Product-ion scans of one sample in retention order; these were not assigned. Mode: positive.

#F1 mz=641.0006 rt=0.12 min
602.0238 100
455.9815 49
582.0104 45
518.0104 31
317.9993 29
501.9952 27
592.8811 26
425.8448 23
622.0235 22
602.1080 21
435.9765 21
603.0212 21
521.9860 20
393.9717 20
534.7957 19
281.9694 19
535.2325 18
547.0815 18
547.1838 18
598.0382 18
557.3739 17
477.9988 17

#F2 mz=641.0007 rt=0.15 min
602.0166 100
603.0141 27
487.9427 15
488.8217 15
517.9989 15
440.5339 13
513.5534 13
531.4812 13
209.0299 13
434.7817 13
416.9477 12
279.9731 12
540.0039 12
637.9829 12
585.1271 11
297.9745 11
513.1705 11
289.9776 11
483.3251 11
353.9583 10
427.9684 10
481.0244 10

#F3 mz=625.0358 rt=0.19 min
622.0285 100
623.0303 37
540.0053 14
477.9882 7
558.0151 4
393.9706 4
541.0089 4
475.9921 3
455.9862 3
415.9715 3
331.9540 3
413.9761 3
478.9922 2

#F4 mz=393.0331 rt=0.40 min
156.9808 100
174.9912 83
192.9995 52
275.0072 39
138.9722 23
327.1590 16
187.0038 13
110.9735 12
276.0089 11
211.0119 11
294.0203 10
101.0271 8
265.0058 8
121.1001 7
146.9981 7
128.0742 7
247.9265 7
253.0143 7
256.9958 7
204.1236 7
211.9720 7
270.9700 6

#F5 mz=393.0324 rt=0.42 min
174.9918 100
156.9810 83
193.0018 39
275.0071 32
293.0169 19
138.9724 12
149.0193 9
149.9926 9
133.9726 8
290.0147 8
282.9449 8
165.0114 8
130.9704 7
313.1711 7
169.9980 7
125.9970 7
141.9939 7
363.2913 7
256.9946 7
277.0267 7
347.1906 7
208.8861 7

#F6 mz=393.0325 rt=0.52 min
174.9900 100
156.9813 92
193.0020 59
275.0080 24
293.0164 13
138.9716 11
110.9757 7
128.9842 6
131.9723 6
211.0126 6
175.9949 5
311.1657 5
135.9635 5
294.0236 5
256.9965 5
158.9783 4
207.0568 4
329.1770 4
243.0080 4
84.0828 4
186.9684 4
139.0901 4

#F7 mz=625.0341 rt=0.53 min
622.0284 100
623.0302 33
540.0056 15
477.9878 6
541.0071 5
558.0140 5
393.9703 4
475.9930 4
455.9859 4
415.9716 2
331.9537 2
413.9754 2

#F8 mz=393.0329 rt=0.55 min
156.9806 100
174.9919 68
193.0011 47
275.0064 20
138.9721 11
293.0185 11
211.0072 8
128.9857 5
149.0201 5
131.9723 5
110.9749 4
256.9936 4
157.9854 4
112.9964 3
176.9913 3
345.2446 3
179.0108 3
175.9924 3
158.9915 3
178.0094 3
193.9676 3
246.0516 3

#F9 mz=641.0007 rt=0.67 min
602.0233 100
603.0265 77
524.0497 54
245.9862 48
519.0508 43
413.1886 42
397.0151 38
420.2096 36
488.9092 36
514.8469 34
278.8330 31
501.9773 31
543.0057 31
455.9726 31
442.0328 30
585.8676 30
198.9865 29
381.1529 29
186.9684 29
451.8808 29
540.0035 29
393.9688 28

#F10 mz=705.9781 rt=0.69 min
705.9788 100
602.0277 47
644.0156 31
603.0212 24
582.0125 21
622.0333 20
341.2180 15
443.0492 15
353.0272 15
99.0386 14
540.0285 14
603.0609 14
504.3360 12
645.0170 12
537.1196 12
330.0233 12
647.8073 12
604.0475 12
457.1238 11
500.9618 11
642.9989 11
666.3163 11

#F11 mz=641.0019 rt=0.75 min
602.0181 100
373.9677 58
518.0043 47
582.0001 47
539.1995 38
409.4106 37
124.9969 33
540.0150 31
406.3991 31
454.4160 29
538.5121 29
186.1104 26
451.4626 25
540.9925 25
186.0155 25
285.9459 25
333.9498 25
524.2911 25
225.1202 25
458.2851 25
502.7390 25
371.9711 24

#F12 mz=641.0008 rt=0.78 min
602.0225 100
455.9856 40
463.6507 32
584.4010 25
266.9903 22
541.0295 21
81.0354 21
603.0341 20
192.0343 20
421.4006 20
579.9924 19
247.0226 19
402.8799 18
439.8663 18
291.1603 18
441.4438 18
359.3762 17
593.4183 17
286.8948 17
362.9769 17
188.0929 17
338.9897 17

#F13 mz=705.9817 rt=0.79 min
705.9807 100
602.0247 52
622.0306 35
582.0116 30
540.0159 27
685.9653 20
429.8499 20
504.9481 16
604.0494 15
603.0176 14
84.9596 14
314.8940 14
471.7986 13
442.9029 13
687.9880 13
207.9877 12
112.9965 11
353.9544 11
641.5229 11
483.8146 11
686.9663 11
415.2645 11

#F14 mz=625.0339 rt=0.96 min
622.0284 100
623.0307 34
540.0048 15
477.9878 6
558.0140 5
393.9693 4
475.9931 4
541.0063 4
455.9856 3
413.9762 3
331.9541 3
289.9430 3
415.9706 2
269.9361 2

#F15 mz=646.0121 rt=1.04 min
644.0067 100
409.0405 12
643.9221 11
312.9847 11
495.6763 10
444.7836 10
582.7009 9
306.9050 9
643.8011 9
460.8369 8
498.9216 8
275.0746 8
531.0228 8
107.0865 8
425.1187 8
396.9995 7
577.9641 7
320.0872 7
523.1129 7
335.0080 7
378.8510 7
415.9738 7

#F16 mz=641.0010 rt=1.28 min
602.0189 100
331.9568 28
603.0227 26
541.0018 25
564.7672 25
640.9948 24
320.0448 22
361.0553 22
637.9721 21
391.8586 19
513.7740 19
583.0145 18
212.9196 18
292.9543 18
100.9712 17
274.7746 16
409.8852 16
457.1665 16
233.9210 16
297.9882 15
577.9307 15
186.0131 14

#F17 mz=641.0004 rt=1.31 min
602.0236 100
490.0047 23
562.0146 21
428.9436 17
464.8459 17
418.7764 17
617.9799 17
296.9355 16
478.8596 16
310.9901 15
491.4405 15
623.0364 15
476.1443 14
482.2067 14
540.0073 14
287.9194 13
538.0047 13
348.0989 13
560.7819 13
425.4139 13
637.9658 13
353.9769 13

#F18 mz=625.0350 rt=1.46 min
622.0281 100
623.0315 33
540.0047 15
477.9882 6
558.0146 5
541.0076 5
475.9912 4
393.9686 4
455.9861 3
331.9533 3
413.9749 3
351.9600 2
415.9725 2

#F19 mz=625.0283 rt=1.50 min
622.0283 100
623.0310 34
540.0051 16
477.9875 7
393.9700 6
558.0148 6
541.0069 5
455.9842 4
331.9539 4
475.9927 3
413.9758 3
415.9753 3
289.9423 2
478.9898 2

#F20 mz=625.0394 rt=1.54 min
622.0286 100
623.0308 38
540.0047 18
477.9876 7
558.0148 6
393.9697 4
475.9928 4
541.0067 4
455.9876 3
413.9757 3
415.9723 3
331.9540 3
269.9366 2

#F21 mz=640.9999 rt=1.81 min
602.0200 100
584.7328 35
582.0162 26
344.4032 24
603.0234 23
202.9834 21
310.9926 21
582.4803 18
513.4929 18
476.0100 17
538.0234 17
263.2450 17
346.1321 16
418.9719 16
624.0046 16
477.9900 16
597.2313 16
605.0598 16
444.1927 16
502.7972 15
476.9604 15
393.9809 15

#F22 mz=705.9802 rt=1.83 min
705.9816 100
602.0174 61
538.0096 23
622.0214 20
665.9808 20
685.9656 18
644.0073 18
603.0170 17
510.8626 16
562.0397 14
145.0185 13
593.4620 13
643.4128 13
173.0157 12
86.0965 12
172.0991 11
454.9207 11
641.9608 11
641.9008 10
555.9666 10
686.0145 10
537.9634 10

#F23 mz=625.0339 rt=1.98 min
622.0285 100
623.0310 38
540.0049 17
477.9881 8
558.0147 5
475.9923 5
541.0060 5
455.9865 4
393.9687 4
331.9539 3
413.9755 3
415.9720 3
289.9410 3
351.9576 2

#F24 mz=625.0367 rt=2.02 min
622.0289 100
623.0306 39
540.0054 18
477.9882 8
393.9698 6
558.0161 5
475.9922 5
455.9879 4
541.0070 4
415.9727 4
413.9773 3
125.9921 2
351.9593 2
289.9444 2
331.9536 2

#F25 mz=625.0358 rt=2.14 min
622.0282 100
623.0308 33
540.0046 15
477.9884 6
558.0160 5
475.9933 4
541.0070 4
393.9708 4
455.9868 3
331.9522 3
413.9752 3
351.9591 2
415.9709 2
289.9434 2

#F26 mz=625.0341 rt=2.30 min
622.0287 100
623.0310 31
540.0048 16
477.9870 7
558.0145 5
541.0092 5
475.9921 4
393.9699 4
455.9867 4
413.9760 3
331.9530 2

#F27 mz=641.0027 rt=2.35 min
602.0187 100
603.0109 18
340.1108 16
555.4040 15
558.5571 13
517.9927 12
509.9327 12
585.2231 12
384.8572 12
414.0823 12
309.9658 12
216.9068 11
424.8481 11
259.9810 11
337.9985 11
582.0142 11
152.0572 11
361.2669 11
622.0149 10
289.9471 10
488.9358 10
514.1707 10

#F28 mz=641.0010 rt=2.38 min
602.0221 100
603.0233 35
582.0164 32
622.0278 20
604.0432 17
602.1878 17
351.9787 15
563.0159 15
223.0341 15
149.9708 13
553.2651 13
541.9914 11
371.9713 11
116.0754 11
323.9082 11
625.9978 11
492.8830 10
584.3196 10
167.9977 10
433.2120 10
186.0183 10
481.7966 10

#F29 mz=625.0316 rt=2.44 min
622.0286 100
623.0314 34
540.0041 14
477.9881 6
558.0161 5
393.9706 5
413.9748 4
455.9863 4
475.9932 4
541.0079 3
415.9717 3
331.9525 3
289.9414 2

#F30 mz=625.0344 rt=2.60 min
622.0286 100
623.0305 38
540.0048 15
477.9883 6
558.0142 5
455.9858 5
541.0076 4
393.9693 4
475.9895 4
413.9773 3
415.9704 3
331.9526 3

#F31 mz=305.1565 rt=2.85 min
305.1579 100
140.8945 12
156.8954 10
91.0547 9
178.9445 8
213.1229 8
84.9609 8
182.0912 8
134.1016 8
210.9054 8
162.0421 8
178.0281 8
186.8843 8
261.0914 8
165.0958 7
93.0691 7
252.9411 7
281.9093 7
136.0750 7
116.9617 7
202.8758 7
215.0807 7

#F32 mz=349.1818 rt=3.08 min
349.1835 100
199.0289 13
202.1318 10
347.1798 10
292.3559 9
288.9224 9
294.8871 9
188.0058 9
252.9576 9
136.9298 9
208.9352 9
214.0760 8
129.1024 8
130.0657 8
127.0885 8
307.9615 8
305.9516 8
95.0862 7
84.9566 7
157.0698 7
268.0018 7
194.0703 7

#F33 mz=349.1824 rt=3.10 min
349.1826 100
201.0957 15
110.0740 14
301.9137 13
140.9902 11
145.0200 11
146.9597 11
129.1046 11
183.1255 11
250.9788 11
142.0746 10
145.1025 10
175.0248 10
278.0040 10
157.0166 10
273.1919 10
185.9652 10
84.0800 9
237.9491 9
158.0806 9
181.0972 9
162.0067 9

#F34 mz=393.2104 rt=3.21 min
393.2082 100
149.0286 14
172.0947 9
173.0708 8
144.8775 8
377.1930 8
183.1127 7
216.0907 7
279.0592 7
84.9951 7
220.9717 7
224.8729 7
342.8665 7
241.9465 7
151.0587 7
259.9524 7
288.9908 7
178.0521 7
192.9935 7
103.0173 6
227.0725 6
330.0992 6

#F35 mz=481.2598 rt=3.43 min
481.2612 100
186.1151 14
332.9915 10
308.1882 10
79.0539 10
324.8822 9
187.1181 9
269.9810 9
357.3402 8
172.0996 8
244.1160 8
143.1168 8
314.1290 8
401.2376 8
142.9598 8
296.1687 8
294.1500 8
369.6589 8
376.7219 8
413.9814 8
426.2264 7
461.1414 7

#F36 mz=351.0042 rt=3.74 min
128.0531 100
174.0592 91
160.0434 51
114.0368 31
177.1026 26
189.0751 26
100.0408 22
143.0652 22
220.0408 21
309.1267 21
175.0604 19
172.0938 18
87.0257 18
160.0715 16
111.0459 15
306.9971 15
157.0992 14
220.1426 14
91.0537 13
113.0297 13
131.0365 12
159.0744 12

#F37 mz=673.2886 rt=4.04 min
673.2853 100
344.1731 81
469.2560 46
343.1638 31
548.2055 20
345.1731 17
468.2505 15
353.0985 14
263.1579 13
602.0101 13
549.1989 12
172.1053 12
328.0037 12
332.0634 11
399.1813 11
646.3159 11
343.2346 10
470.2525 10
478.7902 10
597.9847 10
259.0587 10
564.3658 10

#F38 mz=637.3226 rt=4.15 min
344.1711 100
343.1631 58
637.3193 39
345.1768 33
512.2363 16
469.2537 16
602.0162 15
167.0918 9
373.9832 8
406.8563 8
346.1743 8
355.8834 8
439.9748 8
613.7319 8
451.8684 8
507.3412 7
517.2511 7
423.4315 7
197.1707 7
321.1838 7
282.0795 7
479.9915 7

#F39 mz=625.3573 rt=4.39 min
622.0285 100
623.0308 31
540.0050 12
477.9882 7
468.2483 5
558.0153 5
593.3333 5
475.9921 3
393.9673 3
413.9749 3
541.0091 3
455.9886 3
344.1706 2
415.9711 2
469.2550 2
331.9530 2
478.9891 2

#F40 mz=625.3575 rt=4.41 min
622.0292 100
623.0306 31
540.0059 14
477.9897 6
541.0056 5
468.2484 4
558.0159 4
393.9698 4
593.3314 4
475.9938 3
455.9854 3

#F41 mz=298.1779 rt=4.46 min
285.1581 100
126.0908 63
198.1147 63
268.1318 55
253.1093 52
134.1020 51
271.1418 46
84.0811 45
255.1408 44
212.1297 43
160.0803 43
213.1394 43
222.1324 43
178.0856 42
141.0581 42
140.9181 41
148.0801 41
227.1492 40
204.1038 39
195.1047 38
198.0119 38
211.0593 37

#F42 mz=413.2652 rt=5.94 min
413.2628 100
295.1970 19
172.0954 15
119.0883 15
274.1588 10
313.2043 10
175.1525 10
161.1322 9
393.2019 9
255.2126 9
217.2027 9
363.2916 9
105.0696 9
197.1345 9
176.1128 8
238.2159 8
231.1833 8
331.2136 8
397.2968 8
107.0886 8
225.0941 8
256.9032 8

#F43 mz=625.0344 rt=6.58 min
622.0292 100
623.0316 38
540.0052 15
477.9889 5
475.9925 5
541.0095 4
558.0147 4
393.9704 4
455.9865 4
331.9519 3
413.9763 3
125.9911 2

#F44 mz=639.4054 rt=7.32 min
639.4052 100
86.0985 10
229.1205 9
261.2266 9
421.1645 9
266.9159 8
323.0894 8
598.9434 8
636.4528 8
198.9448 8
367.9831 8
307.8535 8
479.1430 7
171.0289 7
526.7393 7
179.1096 7
543.7714 7
215.9214 7
582.3129 7
98.9221 7
461.1461 7
622.3029 7

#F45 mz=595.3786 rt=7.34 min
595.3799 100
326.9284 6
349.0162 6
407.1657 6
339.9390 5
95.0146 5
293.0296 5
413.8929 5
431.8438 5
200.1019 5
411.0503 5
367.0951 5
229.0754 5
309.1910 5
179.1256 5
278.8801 5
431.9885 5
494.7214 5
517.3818 5
142.0700 4
252.9483 4
272.0924 4

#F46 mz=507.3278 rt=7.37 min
507.3289 100
250.1482 7
176.9768 7
216.0033 6
381.1896 6
244.1349 6
127.0348 5
128.0452 5
186.1243 5
111.0439 5
171.0706 5
110.0364 5
174.0426 5
313.1259 5
471.3374 5
277.8220 5
142.0842 5
174.1056 5
144.9757 5
252.8914 4
418.8747 4
420.8994 4

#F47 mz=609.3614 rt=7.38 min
609.3568 100
606.4266 18
80.9497 14
607.4328 12
163.0358 11
289.9543 11
401.8077 9
301.1406 9
318.1911 9
262.0982 9
472.8926 8
202.0895 8
536.9298 8
288.1257 8
338.9134 8
178.9713 8
231.0566 8
296.8366 8
403.0880 8
204.0870 8
443.9837 8
270.1021 8

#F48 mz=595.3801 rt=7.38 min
595.3784 100
156.0723 15
480.1969 13
504.3147 13
475.1911 13
233.1587 12
98.9755 12
220.1754 12
401.2898 12
407.2139 12
216.9100 11
356.8259 11
215.1013 11
367.2513 11
132.9828 11
290.9437 11
524.0963 11
161.0340 10
297.0250 10
359.8932 10
454.7108 10
375.2497 10

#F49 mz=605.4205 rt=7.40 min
605.4249 100
179.1070 13
103.0416 12
196.9394 10
452.7951 10
186.0592 8
223.1450 8
165.0884 8
274.8905 8
384.0315 8
403.9268 8
512.9191 8
359.0038 8
528.0911 8
433.0719 8
164.9224 8
285.0764 8
312.0047 8
468.8460 8
210.9259 7
269.1783 7
356.8523 7

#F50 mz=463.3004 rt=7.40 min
463.3027 100
102.0933 13
215.0897 12
149.1009 11
422.1649 11
307.0344 10
291.0625 10
395.2038 10
243.1326 10
134.8857 10
361.9745 10
147.1190 9
246.0647 9
252.2058 9
309.0059 9
291.8907 9
111.0440 9
259.0110 9
128.9512 9
132.9829 9
432.1993 9
171.0602 9

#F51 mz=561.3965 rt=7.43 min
561.3958 100
539.2520 10
232.9224 10
300.8408 10
173.0213 9
330.7828 9
319.0609 9
253.9930 8
320.1165 8
149.0133 7
166.9354 7
412.8342 7
126.0910 7
357.0966 7
401.2105 7
125.0328 6
232.0885 6
311.2398 6
361.0373 6
372.9197 6
383.2256 6
119.0829 6

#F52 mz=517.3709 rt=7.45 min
517.3691 100
289.0951 8
286.1415 8
515.3929 8
132.9966 7
172.0898 7
399.0627 7
229.1747 7
372.1751 7
402.7649 7
180.8995 7
473.0920 7
161.0013 7
217.1971 7
269.1193 7
305.8963 7
393.1512 7
133.1011 7
288.0718 6
203.1197 6
333.0790 6
376.1785 6

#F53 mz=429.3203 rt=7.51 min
429.3157 100
213.0477 17
147.1142 16
411.3301 16
183.1204 15
367.2934 15
109.1041 14
194.9662 14
132.9857 14
157.1074 13
276.1809 13
233.0783 13
206.2028 13
133.9683 12
175.0829 12
123.1172 12
283.9999 12
337.2065 12
345.1827 12
371.1728 12
95.0844 12
151.1468 12

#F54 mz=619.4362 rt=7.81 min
540.0056 100
477.9887 42
558.0158 36
393.9679 26
455.9866 26
475.9951 22
413.9774 17
415.9707 16
331.9531 13
619.4375 12
289.9438 11
351.9584 10
269.9378 9
291.9371 9
373.9649 8
287.9471 7
371.9664 7
333.9482 7
329.9568 7
541.0110 6
457.9857 5
125.9916 5

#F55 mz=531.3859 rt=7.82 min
531.3851 100
133.0860 6
171.0394 4
229.0994 4
147.0562 4
260.0391 3
428.1993 3
172.1045 3
312.1662 3
325.0976 3
298.0984 3
252.1142 3
177.1037 3
197.1375 3
198.9056 3
220.9755 3
344.9278 3
473.7879 3
195.0800 3
237.0760 3
194.0788 3
157.0948 3

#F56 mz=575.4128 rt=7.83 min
575.4094 100
149.9588 13
260.9408 13
164.9223 12
176.9979 12
514.3788 12
448.1996 11
244.9525 11
142.9481 11
337.2063 11
512.0143 11
446.1816 11
467.0185 10
162.1359 10
433.8269 10
372.8273 10
521.3553 9
294.8839 9
333.9758 9
538.7899 9
397.2576 9
468.9234 9

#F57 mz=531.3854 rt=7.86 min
531.3848 100
225.9267 13
254.0720 12
154.0867 12
301.0888 11
342.8962 11
392.0599 11
266.9842 10
368.2044 10
436.1513 10
184.9490 9
348.9085 9
183.0316 9
395.1562 9
374.9917 9
81.0660 8
347.1171 8
255.1379 8
333.1443 8
156.9454 8
210.0720 8
309.2085 8

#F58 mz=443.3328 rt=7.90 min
443.3324 100
441.3319 8
84.0921 6
301.2626 6
145.1075 5
163.0714 5
187.1129 5
329.2729 5
219.9926 5
293.1794 5
144.0007 5
205.1934 5
172.0969 5
184.9842 5
186.0186 4
162.0273 4
170.0269 4
186.1379 4
196.8696 4
212.0998 4
243.1605 4
268.9435 4

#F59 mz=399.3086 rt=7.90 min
399.3082 100
311.2936 13
115.9660 11
247.9364 10
133.1021 10
116.9718 9
212.9374 7
171.0688 7
98.9855 7
89.9427 7
136.9509 6
210.9981 6
229.1687 6
111.0838 6
170.9641 6
119.9610 6
234.0686 6
236.9965 6
266.1014 6
176.9133 6
74.9372 6
139.9991 6

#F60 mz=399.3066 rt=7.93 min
399.3058 100
311.2888 13
115.9648 11
117.9604 9
127.9598 8
158.9744 7
169.9310 7
125.9928 7
137.1325 7
234.1587 7
115.0561 6
135.0784 6
247.9355 6
128.9648 6
319.1353 6
93.0712 6
132.9921 6
351.9696 6
219.1442 6
379.3151 6
217.7513 5
232.9767 5

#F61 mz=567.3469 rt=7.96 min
567.3466 100
184.9896 15
469.3231 14
184.8923 10
393.8296 10
258.0713 9
263.1236 9
211.0126 9
496.2971 9
266.1404 8
319.1495 8
167.0793 8
363.1898 8
181.0814 8
513.2029 8
294.9763 8
519.1064 8
429.2699 8
175.0410 8
182.9348 7
247.1482 7
254.8333 7

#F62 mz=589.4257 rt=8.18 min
589.4261 100
175.0382 8
306.0146 7
352.0352 7
265.0453 6
240.1131 6
291.1949 6
308.9046 5
213.8931 5
204.9662 5
244.0822 5
319.2277 5
112.9608 5
360.2217 5
285.1772 5
431.2452 5
533.3906 5
133.9798 5
216.9190 5
249.8906 5
378.3373 5
214.0501 5

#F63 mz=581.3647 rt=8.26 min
581.3642 100
180.0992 14
274.8542 8
96.9253 8
131.0845 8
254.1001 7
324.9042 7
129.0619 7
184.8938 7
172.1046 7
249.1180 7
493.2677 7
305.1769 6
248.9141 6
340.2325 6
209.1120 6
371.2513 6
181.1082 6
281.1191 6
304.1706 6
133.9867 6
255.1158 6

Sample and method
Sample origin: Rattus norvegicus
Acquired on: maXis
Study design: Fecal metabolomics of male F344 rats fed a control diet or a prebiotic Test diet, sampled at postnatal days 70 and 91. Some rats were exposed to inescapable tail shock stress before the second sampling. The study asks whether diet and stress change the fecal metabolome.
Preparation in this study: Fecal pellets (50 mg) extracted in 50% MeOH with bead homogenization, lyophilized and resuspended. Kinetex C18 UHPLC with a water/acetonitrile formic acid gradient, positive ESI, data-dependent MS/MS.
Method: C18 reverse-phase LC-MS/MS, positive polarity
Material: feces
Title: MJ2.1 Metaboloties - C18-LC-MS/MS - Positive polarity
